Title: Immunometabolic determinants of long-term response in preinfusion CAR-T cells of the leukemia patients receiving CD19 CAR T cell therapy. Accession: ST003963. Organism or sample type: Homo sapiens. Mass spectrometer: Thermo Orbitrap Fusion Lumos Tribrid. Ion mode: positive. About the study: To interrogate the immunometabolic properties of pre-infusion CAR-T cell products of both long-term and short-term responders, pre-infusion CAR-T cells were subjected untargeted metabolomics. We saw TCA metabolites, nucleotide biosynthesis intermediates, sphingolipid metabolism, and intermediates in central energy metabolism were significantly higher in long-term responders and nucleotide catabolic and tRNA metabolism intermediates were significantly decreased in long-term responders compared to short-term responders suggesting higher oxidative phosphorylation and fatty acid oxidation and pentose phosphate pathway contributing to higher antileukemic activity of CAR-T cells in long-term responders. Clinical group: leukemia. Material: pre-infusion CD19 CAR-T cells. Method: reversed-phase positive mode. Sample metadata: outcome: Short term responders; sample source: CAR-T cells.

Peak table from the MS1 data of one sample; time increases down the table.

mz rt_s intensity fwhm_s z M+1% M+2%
993.1051 266 3.9e6 3 - - -
1241.1283 266 2.6e6 3 - - -
621.9454 266 2.1e6 3 - - -
715.7953 267 3.0e6 3 - - -
715.6523 267 2.7e6 3 - - -
834.9265 267 2.2e6 4 3 86 -
716.0819 267 2.1e6 3 - - -
626.4471 267 1.7e6 3 - - -
715.9386 268 2.9e6 3 - - -
122.0964 269 2.6e6 8 - - -
706.2267 270 1.3e7 3 - - -
706.0836 270 1.3e7 3 - - -
705.9406 270 1.1e7 3 1 7 -
706.3698 270 1.0e7 3 - - -
617.9489 270 9.1e6 3 - - -
618.0741 270 8.7e6 3 - - -
823.5961 270 8.7e6 3 3 76 -
617.8236 270 7.2e6 3 2 62 -
618.1993 270 6.5e6 3 - - -
706.5129 270 6.1e6 4 - - -
823.4290 270 5.7e6 3 3 167 -
988.3135 270 5.1e6 3 1 5 -
343.1104 270 4.7e6 3 - - -
988.1132 270 4.4e6 3 1 14 -
705.7972 270 4.3e6 3 1 44 -
329.1216 270 3.7e6 3 - - -
987.9128 270 3.6e6 3 1 32 -
988.5138 270 3.5e6 3 - - -
706.6561 270 3.2e6 4 - - -
823.2618 270 2.9e6 3 1 72 -
618.4499 270 2.8e6 3 - - -
617.6984 270 2.7e6 3 1 15 -
349.1277 270 2.7e6 4 - - -
358.0750 270 2.4e6 3 - - -
197.0492 270 2.3e6 4 - - -
1234.6381 270 2.3e6 3 2 129 -
988.7143 270 2.2e6 3 - - -
188.0707 271 2.2e6 3 1 11 -
283.1751 275 2.0e6 3 1 11 -
300.2017 275 1.7e6 3 1 13 -
208.1161 275 5.5e7 4 1 10 -
713.5065 277 1.5e6 5 - - -
344.2279 282 2.0e6 3 1 14 -
118.0862 282 1.5e6 11 - - -
124.0523 284 2.2e6 28 - - -
130.1590 287 6.5e6 5 1 9 -
114.0913 289 5.1e6 4 1 7 -
388.2542 290 1.9e6 3 1 18 3
118.0862 292 1.5e6 5 - - -
249.1428 292 1.9e6 3 1 13 -
232.1163 296 6.6e6 4 1 13 1
432.2804 296 1.8e6 3 1 20 4
118.0862 297 1.7e6 5 1 6 -
138.0913 299 1.8e6 6 1 10 -
124.0523 301 2.1e6 16 - - -
123.0553 301 1.7e6 4 - - -
476.3065 302 1.8e6 3 1 22 3
122.0964 303 1.9e6 15 - - -
118.0862 305 1.6e6 10 - - -
520.3328 307 1.6e6 3 1 24 -
123.0553 309 1.8e6 40 - - -
240.1807 312 1.5e6 3 1 11 -
218.2115 313 4.3e6 3 1 14 -
779.5191 315 2.0e6 3 - - -
779.6103 315 1.7e6 4 - - -
857.3700 315 1.7e6 3 - - -
779.4283 315 1.7e6 3 - - -
714.7269 315 1.7e6 4 - - -
779.7015 315 1.6e6 4 - - -
714.6433 315 1.5e6 3 - - -
122.0964 317 1.7e6 5 - - -
124.0523 320 1.9e6 4 - - -
192.1020 322 1.8e6 6 1 13 -
122.0964 322 1.7e6 6 - - -
118.0862 328 1.6e6 7 - - -
122.0964 331 1.6e6 6 - - -
124.0869 333 1.9e6 3 - - -
122.0964 335 1.6e6 6 - - -
121.0841 336 1.7e6 2 1 7 -
209.1002 336 1.6e6 3 1 10 -
118.0862 336 1.7e6 6 - - -
140.0818 340 2.1e6 4 - - -
136.0617 342 4.5e6 21 - - -
124.0869 342 4.5e6 5 - - -
118.0862 344 1.8e6 4 - - -
124.0869 346 7.4e6 8 - - -
140.0818 346 3.4e6 7 - - -
124.0523 350 2.2e6 49 - - -
136.0617 352 4.9e6 15 - - -
124.0869 353 8.2e6 7 1 7 -
140.0818 353 4.0e6 3 - - -
131.1178 353 2.0e6 83 1 6 -
123.0553 353 1.9e6 10 - - -
159.1127 353 1.7e6 71 - - -
140.0818 357 3.3e6 5 - - -
186.2217 362 1.5e7 3 1 14 -
124.0868 362 9.0e6 13 - - -
140.0816 362 3.9e6 10 1 7 3
123.0553 362 1.8e6 98 - - -
197.1033 362 1.5e6 23 - - -
136.0615 363 4.7e6 10 - - -
202.2157 368 7.4e7 3 1 7 -
142.1585 368 2.4e6 3 1 6 -
403.4244 368 3.5e6 3 1 25 -
124.0869 373 7.5e6 7 - - -
136.0617 373 4.4e6 9 - - -
140.0818 373 3.1e6 10 - - -
124.0523 373 1.8e6 99 - - -
136.0617 393 3.9e6 6 - - -
246.2428 397 1.8e6 3 1 15 -
136.0617 398 4.0e6 7 - - -
269.1568 402 2.6e6 31 - - -
226.1803 412 2.2e6 3 1 12 -
124.0869 415 1.5e6 5 - - -
139.0753 418 2.1e6 7 1 9 2
124.0869 422 1.7e6 3 1 7 -
274.2742 432 4.4e6 3 1 16 -
230.2480 434 2.2e6 3 1 14 -
443.2331 437 1.4e7 3 1 32 5
228.1960 445 1.6e6 5 1 13 -
257.1931 446 6.3e6 27 1 13 4
239.1827 446 2.4e6 30 1 14 -
299.2039 449 1.7e6 29 - - -
281.1932 450 2.5e6 46 - - -
158.1539 454 2.8e6 3 1 10 -
295.1702 457 3.4e6 39 1 17 4
387.1805 461 8.7e6 3 1 25 4
404.2070 461 2.5e6 3 1 27 -
409.1624 461 2.3e6 3 1 26 -
302.3056 461 1.5e6 3 1 21 -
255.1776 463 1.6e7 37 1 13 3
269.1932 463 3.6e6 29 1 15 -
376.2596 471 7.3e7 3 1 23 3
393.2862 471 1.7e7 3 1 22 3
449.3488 471 7.2e6 3 1 28 5
398.2415 471 2.3e6 2 1 20 -
415.2118 471 2.2e6 3 1 24 -
338.3419 473 5.8e6 32 1 25 3
387.1933 484 1.1e7 3 1 20 3
119.0855 484 6.3e6 3 1 9 -
409.1754 484 3.2e6 3 1 22 -
488.3010 484 2.4e6 3 1 37 -
135.0803 484 1.7e6 3 1 11 -
415.2118 485 8.3e7 3 1 27 4
432.2382 485 1.9e7 3 1 28 4
437.1936 485 1.6e7 3 1 25 5
460.2696 485 5.6e6 3 1 30 4
473.2647 485 3.2e6 3 1 28 5
453.1676 485 2.8e6 3 1 29 8
281.1384 485 2.3e6 3 1 18 -
415.2118 497 1.3e7 6 1 26 4
437.1937 498 6.0e6 6 1 28 4
122.0964 498 1.5e6 10 - - -
494.8120 503 1.0e7 4 1 15 4
492.8166 503 2.1e6 3 1 12 -
512.8225 503 1.6e6 4 1 17 -
158.9613 504 2.9e6 5 - - -
303.8840 504 2.0e6 5 - - -
122.0964 506 1.6e6 8 - - -
116.0525 507 1.6e6 16 - - -
437.1938 508 2.8e6 3 1 24 4
430.3894 508 1.5e6 4 1 28 -
524.3713 512 2.3e6 14 - - -
116.0525 512 1.6e6 6 - - -
284.3313 513 3.1e6 3 1 19 -
122.0964 518 1.5e6 7 - - -
116.0525 523 2.0e6 8 - - -
124.0869 527 1.2e7 6 - - -
111.0916 528 1.5e6 2 - - -
116.0525 530 2.3e6 3 1 5 4
241.1983 531 4.3e7 33 1 13 3
758.5696 531 6.5e6 9 1 44 -
732.5542 531 5.7e6 9 1 45 -
731.6067 531 2.4e6 9 1 45 12
784.5842 531 2.0e6 9 1 51 -
813.6843 531 1.9e6 9 1 47 -
815.6993 531 1.8e6 10 1 58 13
802.5955 531 1.7e6 9 1 54 18
760.5851 531 2.3e7 9 1 47 13
786.6007 531 5.5e6 9 1 51 -
734.5692 531 5.5e6 9 1 42 12
780.5535 531 2.4e6 9 1 48 -
788.6143 531 2.3e6 9 1 42 -
706.5385 531 1.7e6 9 1 41 13
124.0869 538 2.9e7 2 1 6 -
140.0817 540 3.0e6 4 - - -
111.0916 540 1.8e6 2 - - -
125.0902 540 1.7e6 2 - - -
122.0713 540 1.6e6 3 - - -
399.2507 541 1.1e7 3 1 20 3
111.0916 543 2.0e6 6 - - -
124.0869 547 2.8e7 4 1 7 -
140.0817 547 3.5e6 3 1 7 -
113.0708 547 1.7e6 4 1 4 -
163.0977 547 1.6e6 3 - - -
122.0713 547 1.6e6 4 1 6 -
340.3939 549 2.9e6 3 1 25 -
782.5668 552 3.5e6 6 1 44 -
111.0916 552 2.2e6 8 - - -
126.1025 552 1.8e6 7 - - -
